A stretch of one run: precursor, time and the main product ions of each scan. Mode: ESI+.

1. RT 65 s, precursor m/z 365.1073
120.0464 5
127.0475 5
175.9659 6
178.0738 5
203.0538 10
204.0493 6
217.0572 5
251.1158 7
271.9332 6
274.0538 6
280.2869 6
282.9589 5
283.0862 5
283.1230 5
313.1033 5
317.3898 5
323.0956 5
329.1230 5
331.1155 7
347.1498 5
363.0863 5
365.1033 100

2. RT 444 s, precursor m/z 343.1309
163.9549 5
165.0756 6
181.0831 5
223.1139 6
224.1020 6
229.1596 5
235.0816 7
259.1085 5
269.8934 5
294.0548 5
295.0898 8
304.0253 5
305.7456 5
305.9544 6
312.0701 5
312.7420 5
319.1772 5
326.8031 5
332.0846 6
338.2424 8
341.0705 5
343.1307 100

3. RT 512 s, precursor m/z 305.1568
130.9677 6
131.0337 7
143.0201 9
148.1155 7
150.0255 9
175.1833 8
200.8631 7
203.9694 8
209.1266 7
217.2544 6
237.9157 8
245.8958 6
252.8891 8
266.0194 8
266.0518 7
280.8712 6
282.1234 7
285.2780 7
289.3499 8
303.1396 12
303.2343 8
305.1554 100

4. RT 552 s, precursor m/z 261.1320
107.0532 9
134.9330 7
144.0023 7
155.0051 9
203.0152 6
205.8923 9
207.1365 9
216.0472 8
216.7939 9
219.0651 8
225.9228 8
235.9089 7
244.9228 8
245.0941 6
257.1127 9
259.1052 5
261.1313 100

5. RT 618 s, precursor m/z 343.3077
113.1062 3
140.0813 4
156.1046 4
156.1214 4
163.0713 5
174.8248 5
177.1563 4
213.8236 3
236.8297 3
248.2135 4
265.2668 6
266.2484 17
267.2527 7
268.2570 4
284.2791 5
304.9309 4
308.2718 7
309.2698 4
311.7563 3
326.2376 5
328.8924 5
343.3051 100

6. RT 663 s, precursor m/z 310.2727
114.0992 9
152.9110 6
187.9823 6
200.2041 4
257.9337 7
292.1939 9
308.0569 6
308.1686 6
310.2731 100

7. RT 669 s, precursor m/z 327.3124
65.0486 2
111.1192 3
114.1023 2
116.0892 3
117.9365 2
128.8760 2
214.2133 6
224.1613 2
230.9162 2
236.1567 2
247.0707 2
250.3003 3
254.2741 2
268.2612 20
269.2653 8
283.0529 2
288.1965 2
297.0518 2
310.2906 7
312.0672 3
325.2931 9
327.3104 100

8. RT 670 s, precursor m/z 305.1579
73.9046 6
122.0886 10
147.9822 7
152.1169 8
175.1435 7
184.9004 9
202.8706 8
205.8638 8
221.8755 9
232.7919 7
236.0709 8
238.9081 6
245.8924 7
248.1133 11
261.9027 7
262.8538 9
280.8712 6
281.9326 9
286.2803 7
298.9653 8
305.1564 100

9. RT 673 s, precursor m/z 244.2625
59.0686 6
74.9640 6
130.1509 6
147.0247 6
148.9471 7
158.9558 6
199.1624 5
204.9607 6
221.1997 6
226.2514 6
242.2846 17
242.7499 5
244.2636 100

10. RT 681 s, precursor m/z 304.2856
70.9507 2
80.0589 2
88.0172 2
92.9045 2
122.0835 3
147.1383 2
158.1729 2
166.8906 2
174.0944 2
215.0477 2
218.2791 2
223.9435 2
230.8675 2
238.2008 2
242.2450 2
250.0607 2
256.2622 15
257.2669 3
280.1340 2
287.2002 2
302.2641 3
304.2847 100

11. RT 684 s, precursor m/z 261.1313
65.9959 6
119.0044 4
141.9841 5
154.9308 4
163.1401 4
185.0250 4
190.8749 4
192.9290 4
202.9018 4
212.1247 4
213.0736 3
230.2724 4
234.0631 4
244.2039 4
244.7702 4
258.2746 4
259.1273 4
259.2791 11
261.1315 100

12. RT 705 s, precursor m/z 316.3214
55.9493 6
109.0996 6
161.0219 5
175.0305 5
237.8880 8
244.0703 5
244.8857 5
249.9006 5
252.8036 5
256.2615 16
256.9375 6
269.8702 6
272.3412 5
281.0613 5
283.8813 5
291.8878 6
296.1915 5
298.2778 5
301.2169 6
302.2127 5
314.2831 5
316.3207 100

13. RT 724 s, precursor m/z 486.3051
121.0627 5
143.0269 5
173.0761 5
174.0323 5
198.9210 5
211.1833 5
217.8763 6
226.0062 5
289.8946 5
301.8385 6
320.7747 6
336.4063 7
338.3109 6
348.9733 6
361.7784 5
400.8483 6
418.8909 5
425.1547 7
458.0825 6
482.2873 5
483.3023 7
486.3023 100

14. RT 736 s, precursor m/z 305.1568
71.0229 10
71.9855 5
76.0242 6
123.0440 6
171.0093 6
190.8805 6
193.8619 6
200.8686 6
203.9409 6
215.0831 6
216.9080 5
221.0020 7
239.1606 5
243.8713 9
245.0778 6
271.9799 5
277.1477 6
283.8242 6
298.3602 6
302.2611 6
303.1614 7
305.1571 100

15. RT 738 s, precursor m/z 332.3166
119.9553 4
121.8570 5
123.0750 4
166.9527 5
176.9448 5
180.0800 4
191.1530 6
192.9513 4
193.1173 5
227.2533 5
252.2629 5
272.8769 4
284.2946 19
285.2075 5
285.2998 8
288.9744 4
296.2327 4
314.3025 3
332.3158 100

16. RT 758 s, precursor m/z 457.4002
109.0975 5
112.0758 5
116.0699 12
116.9873 5
158.0808 6
184.0274 5
239.1544 6
310.3036 5
312.1153 5
373.3251 5
380.3194 9
382.3235 4
391.7560 5
397.0287 6
398.3287 5
400.3550 5
407.1617 6
419.7434 5
454.4229 5
455.1190 5
455.3271 5
457.3991 100

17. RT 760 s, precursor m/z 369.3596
74.9745 6
114.1051 11
123.0418 9
157.0861 7
184.1759 9
189.0480 8
211.8813 7
256.2747 8
268.2606 27
280.1044 6
281.0479 6
305.1712 6
307.1492 7
309.8445 6
310.3120 24
311.3062 15
321.1283 8
323.1752 7
349.2045 9
351.3352 8
352.3245 16
369.3573 100

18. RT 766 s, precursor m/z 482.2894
147.1192 5
148.1203 6
149.1248 5
153.0932 6
177.9787 5
216.0591 6
239.2283 5
249.2186 5
307.0551 5
330.7797 6
340.7430 5
341.2692 100
341.3376 6
342.2740 27
388.2892 5
398.8313 6
421.2296 8
440.2499 5
450.2070 5
461.4282 9
479.4315 5
482.2832 20

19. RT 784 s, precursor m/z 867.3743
186.1339 3
212.9487 3
215.1471 3
217.8237 3
269.1217 3
311.2402 4
332.2726 3
334.8826 3
408.9949 3
437.2024 5
439.2979 4
452.2810 3
452.3419 3
453.1661 100
454.1694 33
455.1713 22
456.1591 5
495.4676 4
579.2872 3
732.9496 3
751.1335 3
775.9250 4

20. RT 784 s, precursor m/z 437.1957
109.9662 2
113.0261 2
123.1126 2
124.9679 2
169.0086 2
171.9633 2
173.0875 2
248.1074 2
255.9368 2
268.2621 3
270.1843 2
297.0193 2
299.1207 2
299.2587 78
300.2598 9
319.8672 2
397.8425 3
417.8702 2
421.3846 2
422.3659 2
429.7894 2
437.1938 100

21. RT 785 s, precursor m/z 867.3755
185.9903 4
219.9680 4
306.9751 5
311.2632 7
341.0777 3
345.2920 3
354.8098 4
429.0470 4
438.2021 5
452.2880 5
452.5415 4
453.0074 3
453.1048 4
453.1693 100
454.1711 29
455.1682 17
455.2681 4
456.1783 6
457.1750 7
470.2831 3
816.9426 4
822.6127 3

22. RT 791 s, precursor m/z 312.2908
52.0535 4
91.0530 4
113.9737 5
117.0217 5
151.0730 4
154.1562 4
165.1290 4
186.1501 5
196.8298 5
199.1851 5
203.9208 4
206.0951 4
238.0966 4
243.0974 4
258.9606 4
266.2823 100
267.2835 10
270.2428 4
271.9829 4
275.0606 4
290.0406 5
312.2878 78

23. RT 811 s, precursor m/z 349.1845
93.0409 8
96.9044 8
183.0594 6
193.0784 10
206.1496 7
233.9018 8
253.1454 6
281.9025 5
296.8083 7
313.2521 6
327.7785 8
328.9831 7
347.0136 6
349.1841 100

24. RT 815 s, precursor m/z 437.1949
123.0860 4
223.0839 5
227.1901 6
298.8691 4
304.9209 4
306.9644 4
323.0750 4
340.7466 5
345.1105 4
346.0466 5
360.9013 4
364.3123 6
369.0916 4
377.1497 4
383.3247 6
386.6867 4
394.3563 6
416.2033 4
419.1320 4
419.3928 4
432.4669 6
437.1916 100

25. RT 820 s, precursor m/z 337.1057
158.0055 6
159.9604 7
163.0691 9
167.0684 7
167.9132 7
171.0120 8
175.0963 9
237.0018 6
237.0784 11
239.1607 9
249.9227 9
252.9303 9
266.8804 8
276.2109 6
279.1527 7
319.2196 8
334.3186 9
335.2237 6
337.1058 100

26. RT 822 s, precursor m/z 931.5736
95.0928 2
135.1198 1
158.0354 2
173.0270 2
183.8654 2
251.2375 2
294.2790 2
295.2808 2
324.6760 2
324.8696 1
325.2733 100
325.9359 1
326.2767 25
327.2778 5
404.9797 1
415.0467 1
437.1855 3
466.2917 68
467.2962 20
468.2990 4
488.2744 2
931.5765 12

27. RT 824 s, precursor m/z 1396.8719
198.0581 3
294.2724 3
295.9824 4
296.3455 3
300.6748 3
325.2722 100
325.3399 4
326.2762 38
327.2729 6
438.3142 3
465.9935 3
466.2914 74
467.2957 25
468.2962 7
510.2600 3
825.2112 3
931.4775 5
931.5762 30
932.5878 20
933.5741 8
934.5528 3
1396.8608 4

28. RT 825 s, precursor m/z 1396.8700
166.8189 2
170.1100 2
186.8271 2
198.0522 2
216.0609 3
308.8085 2
325.2734 100
326.2774 24
327.2793 3
328.2941 2
389.2704 2
423.2536 2
424.9669 2
448.2776 3
466.2925 52
467.2964 10
468.2986 4
488.2731 3
931.5767 20
931.6742 2
932.5807 13
933.5873 4

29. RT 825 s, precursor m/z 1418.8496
126.0672 5
164.0108 5
324.0776 5
325.2729 16
326.2702 9
330.9102 6
446.2466 7
466.2945 19
487.0776 6
487.3983 7
488.2742 100
489.2787 28
490.2747 9
598.9825 6
663.2267 6
953.5485 9
954.5656 7
969.5027 6
969.5752 8
1047.5942 7
1366.6357 5
1418.8516 13

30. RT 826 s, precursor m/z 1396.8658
137.1314 4
142.0268 4
155.1439 4
315.1678 4
325.1712 4
325.2715 100
326.2774 25
326.3279 5
327.2861 10
365.2702 4
448.2845 4
466.2924 35
467.2946 28
468.2979 6
469.3047 6
488.2833 6
756.2264 4
915.2713 4
931.5736 16
932.5894 17
937.0948 4
1396.8766 7

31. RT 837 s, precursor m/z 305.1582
98.9785 7
101.9749 5
131.0837 5
145.1174 6
171.0430 6
189.0918 6
208.8933 7
215.9654 6
216.9551 5
217.9597 8
230.9403 6
240.1556 6
241.1684 8
265.8634 7
269.9583 6
293.9792 8
303.1375 5
305.1552 100

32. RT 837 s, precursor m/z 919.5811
59.8961 23
173.1501 32
254.7915 31
313.2750 100
314.2782 30
325.2738 55
381.9460 35
450.1976 23
451.1997 28
454.2955 51
455.3081 42
466.2898 46
467.2641 30
467.2999 66
565.9508 24
662.1553 24
677.9858 30
739.1028 27
769.9766 24
778.2053 25
790.9886 25
850.1880 28

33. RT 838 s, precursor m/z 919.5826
201.0180 36
252.2372 49
313.2727 100
325.2645 54
338.8680 41
355.0117 44
454.2556 50
456.3084 39
466.2912 67
538.8320 37
575.1031 47
610.1739 42
630.6375 40
704.1835 36
790.0540 40
824.8735 39
873.7066 36
883.5767 45
890.8864 42
900.1539 47
913.0803 55
916.4694 36

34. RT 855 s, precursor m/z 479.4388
54.9134 6
173.0740 7
182.8546 7
224.1968 8
235.1176 6
242.9766 7
265.2599 6
308.2940 7
321.3236 7
322.3274 8
327.1909 6
339.2892 100
381.1720 6
421.3500 13
430.1640 7
433.2196 7
461.4324 16
462.4263 10
463.4212 11
476.2642 8
476.3027 9
479.4364 55

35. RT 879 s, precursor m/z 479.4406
173.0731 9
179.1008 10
216.0560 8
226.1441 10
227.1599 12
311.2016 9
315.1645 9
321.3264 11
322.3240 10
329.2356 9
339.2912 28
405.3668 8
421.3611 20
451.0559 9
461.4284 35
462.4314 13
463.4404 9
464.4135 9
467.4035 8
468.2817 11
477.4266 9
479.4366 100

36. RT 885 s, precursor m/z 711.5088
155.0050 5
238.0167 7
250.0513 5
289.0991 9
301.3445 5
313.2236 12
366.7884 7
366.9379 6
367.2455 100
367.4184 6
368.2502 49
368.3002 5
369.2537 13
371.1589 8
372.1604 5
382.9305 6
385.3060 7
408.8900 6
542.2097 6
621.1121 6
631.8373 6
708.4520 5

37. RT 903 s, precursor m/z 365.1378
107.0866 9
126.1010 9
158.9641 5
179.1148 9
207.0628 6
216.1358 7
238.1804 6
303.2628 7
363.2149 6
365.1341 100

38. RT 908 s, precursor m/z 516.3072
91.0511 5
107.0841 6
120.9650 15
121.0934 5
135.1162 5
139.9259 5
146.0106 6
154.1784 5
164.0061 23
243.9332 6
255.1314 7
299.1614 5
308.8920 7
353.3051 18
451.1445 5
460.4458 5
473.2639 24
474.2737 8
476.2617 5
500.4283 5
503.0319 4
516.3027 100

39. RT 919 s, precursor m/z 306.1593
149.0255 47
212.7979 24
213.8066 24
219.9913 28
222.9413 43
231.9124 23
246.3018 26
272.7848 26
289.2112 30
290.3258 23
304.0875 23
304.1674 24
304.3027 24
306.1592 100

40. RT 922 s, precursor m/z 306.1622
107.0472 21
139.0705 17
146.1914 24
149.0237 66
159.9505 20
167.0446 19
198.9834 20
222.9594 20
224.9610 27
245.8961 19
249.1621 17
251.1200 17
258.1643 19
279.9183 21
299.2689 19
304.1190 19
306.1595 100

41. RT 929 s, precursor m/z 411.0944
115.0600 9
119.0500 10
149.1320 11
290.2408 8
294.1328 12
323.2216 11
334.9627 9
336.1841 8
348.9887 9
371.1566 10
376.2996 7
380.6867 15
393.0569 8
393.2305 11
411.0882 100

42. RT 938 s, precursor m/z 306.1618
122.1406 16
149.0252 56
149.0545 19
153.1696 15
164.8736 18
167.0427 16
189.1139 15
208.0000 18
245.1007 16
264.7971 18
281.1750 17
281.8696 16
304.0911 18
304.1432 16
306.1613 100

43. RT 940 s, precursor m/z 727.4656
92.0300 7
156.9515 10
158.9626 9
226.9563 8
252.2280 7
257.0747 8
265.1728 8
275.2062 8
296.1470 9
329.1710 7
331.8630 7
360.8825 7
385.1699 7
414.2852 10
456.8490 7
457.7002 7
589.3959 7
592.7977 7
594.8007 10
675.1715 11
725.4398 8
727.4637 100

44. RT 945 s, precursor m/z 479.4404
74.0212 7
125.1104 9
177.1342 8
226.1450 14
271.8588 8
337.2220 7
339.2205 11
342.3015 8
418.2855 9
421.7363 7
422.3779 10
423.3787 8
424.3628 7
434.0045 9
435.3697 8
441.3034 8
447.7995 8
461.4337 46
462.4355 35
463.4135 8
477.4326 10
479.4399 100

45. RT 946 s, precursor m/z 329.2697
97.0711 5
111.1155 4
135.0026 5
139.1433 5
140.0533 5
146.9263 6
152.8349 4
163.1455 4
168.1533 6
211.2389 4
213.0217 5
255.1065 4
256.1725 4
268.2642 4
285.8904 6
286.2733 5
311.1671 4
311.3531 6
327.2507 4
327.3141 8
329.2688 100

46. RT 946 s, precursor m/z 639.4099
172.9828 5
215.0891 5
226.9506 4
257.0366 4
271.1569 4
276.1184 5
280.9014 5
283.2715 5
289.1538 4
335.0944 6
369.2550 6
391.2090 5
393.9103 5
408.0422 5
456.3772 4
553.3085 4
609.3493 5
619.4924 5
622.0562 5
626.7909 5
636.4146 4
639.4092 100

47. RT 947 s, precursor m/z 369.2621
107.9221 4
162.0464 5
184.8934 5
202.1174 5
219.8703 4
220.9399 4
228.2381 5
280.1978 3
300.8925 4
301.1416 3
305.2169 5
322.2886 5
327.1951 4
329.9297 4
338.2385 4
338.3080 4
341.2540 4
356.6678 5
363.9706 4
366.2487 4
367.1502 7
369.2597 100

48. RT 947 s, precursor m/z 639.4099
137.0965 5
169.9050 5
226.9466 7
243.1136 4
284.2738 5
287.1413 5
315.1786 5
336.9184 4
369.0574 4
425.2173 4
548.2288 5
553.2946 4
558.3033 4
573.8826 4
623.5061 4
624.4095 4
634.8837 5
636.4042 6
637.0168 4
639.4064 100

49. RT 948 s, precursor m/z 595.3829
127.0390 3
136.0035 3
173.0796 4
192.1725 3
258.9482 3
315.1682 3
320.8826 3
326.0622 3
337.2693 4
351.1528 3
369.2538 4
370.2613 3
371.1559 3
509.2864 7
522.9251 3
542.1505 3
544.9764 3
559.7435 3
592.5159 3
593.3118 3
593.3846 4
595.3809 100

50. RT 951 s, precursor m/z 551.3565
127.0342 4
154.0598 5
183.0942 5
187.0936 4
213.1084 4
227.2439 4
260.1148 4
276.1112 4
331.1813 4
369.2595 4
375.2391 4
409.7235 4
426.2310 5
431.2215 4
451.8465 4
465.2412 7
467.2571 4
479.2591 4
516.0063 4
547.7946 4
548.3630 4
551.3515 100

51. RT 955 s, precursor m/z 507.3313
143.8281 2
155.0634 2
171.0620 4
192.0785 2
235.2095 2
239.1667 3
243.1197 3
259.1114 3
272.2130 3
306.8912 2
311.0193 2
367.3182 3
405.3244 2
421.2151 4
441.1732 2
446.2923 2
466.8877 3
474.3963 2
503.8988 3
504.9761 2
505.3340 2
507.3277 100

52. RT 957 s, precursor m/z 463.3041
141.0558 4
170.9960 3
171.0584 4
188.0666 8
197.7857 4
241.0630 4
257.9652 5
262.9762 4
319.9554 4
337.1551 4
341.0401 6
377.1954 3
391.1922 4
406.3622 4
410.1948 3
447.4048 4
461.2274 3
461.7875 5
463.3008 100

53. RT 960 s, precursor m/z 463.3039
127.0345 5
129.0547 5
135.8202 6
149.0278 5
155.0698 4
173.0221 5
173.0823 5
186.0799 4
199.0934 9
200.9507 5
215.0892 6
241.0174 6
269.0864 5
297.8451 5
337.1584 4
348.8257 5
357.3864 4
368.4080 6
429.8556 5
443.1618 5
461.3311 4
463.3030 100

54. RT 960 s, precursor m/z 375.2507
197.1263 10
239.0716 7
253.8429 9
263.8491 7
283.0404 9
313.2208 9
324.9815 6
335.1929 10
373.1872 9
373.6872 7
375.2493 100

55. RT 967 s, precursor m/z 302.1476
65.0760 41
115.0538 59
133.0983 100
134.1022 51
173.1254 52
184.9468 52
186.9933 43
190.0704 40
255.2102 72
256.2092 45
273.1533 45
283.1744 52
302.1453 51

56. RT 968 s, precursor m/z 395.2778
136.1124 3
149.0252 5
158.9676 4
219.8436 3
226.9442 3
232.7739 3
243.0855 3
260.7125 4
273.1792 3
308.1651 3
315.1855 6
338.7253 3
339.2567 3
365.1713 3
373.2136 3
379.3289 4
381.1569 3
382.2924 4
387.9323 3
393.2078 17
393.3046 3
395.2754 100

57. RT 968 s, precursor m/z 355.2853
99.0478 9
109.1017 8
119.0739 11
158.1155 10
164.9041 10
165.0882 14
179.1489 9
206.1267 12
253.2389 8
282.2437 8
286.1627 8
305.8008 8
307.2713 9
313.2169 9
315.1518 17
353.2816 7
355.2810 100

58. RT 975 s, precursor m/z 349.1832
104.9958 5
136.0754 5
185.1498 5
193.1366 7
215.0249 6
229.1987 7
248.2234 6
263.9007 6
276.8431 5
281.9063 5
300.9720 5
305.1019 9
344.3422 6
347.2104 5
347.2513 13
349.1844 100

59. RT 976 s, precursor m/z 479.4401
54.0014 7
99.0657 7
115.0644 8
117.0800 7
159.1284 6
163.9115 10
165.0883 7
183.1053 9
225.1374 10
227.1603 7
288.7105 7
321.3239 8
335.2219 7
422.3669 16
423.3670 12
441.3032 7
461.4240 44
461.4709 11
462.4255 29
463.4179 7
477.2777 7
479.4387 100

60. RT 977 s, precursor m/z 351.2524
129.1381 6
194.9911 7
198.0715 6
261.1816 7
284.0452 5
300.3468 7
309.2139 6
312.2979 6
323.2465 5
326.2593 6
335.0099 7
343.7620 6
349.1799 100
351.2490 54

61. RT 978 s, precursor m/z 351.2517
135.0023 3
141.1244 3
174.0993 3
210.7758 5
225.0947 5
226.9529 3
228.1328 4
236.7655 4
237.1331 4
294.2521 4
303.6846 4
303.8892 3
306.7584 3
310.2016 3
333.2708 6
349.1819 61
349.2752 6
351.2483 100

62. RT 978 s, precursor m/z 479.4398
102.0814 9
151.1072 9
171.0221 10
223.0777 9
225.1361 15
321.3332 13
338.0549 8
343.2234 10
421.3525 18
422.3575 8
424.3798 9
433.6676 8
442.2018 8
461.4296 62
462.4293 35
463.4291 18
463.4716 8
476.3442 8
477.1335 8
477.2090 9
477.4355 8
479.4361 100

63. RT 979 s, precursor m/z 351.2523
122.0591 3
147.0081 4
149.0276 3
191.8662 5
255.2461 4
257.2182 4
262.1252 5
265.7239 4
280.9778 4
281.8960 4
282.8492 3
289.1399 3
295.2365 4
295.7668 5
304.8131 4
309.1022 4
315.8643 3
335.3017 4
347.7481 4
349.1828 60
349.2605 4
351.2486 100

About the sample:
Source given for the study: Microbial and fungal isolates from lichen
MS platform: maXis
This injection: material: agar culture extract
Data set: Lichen isolates
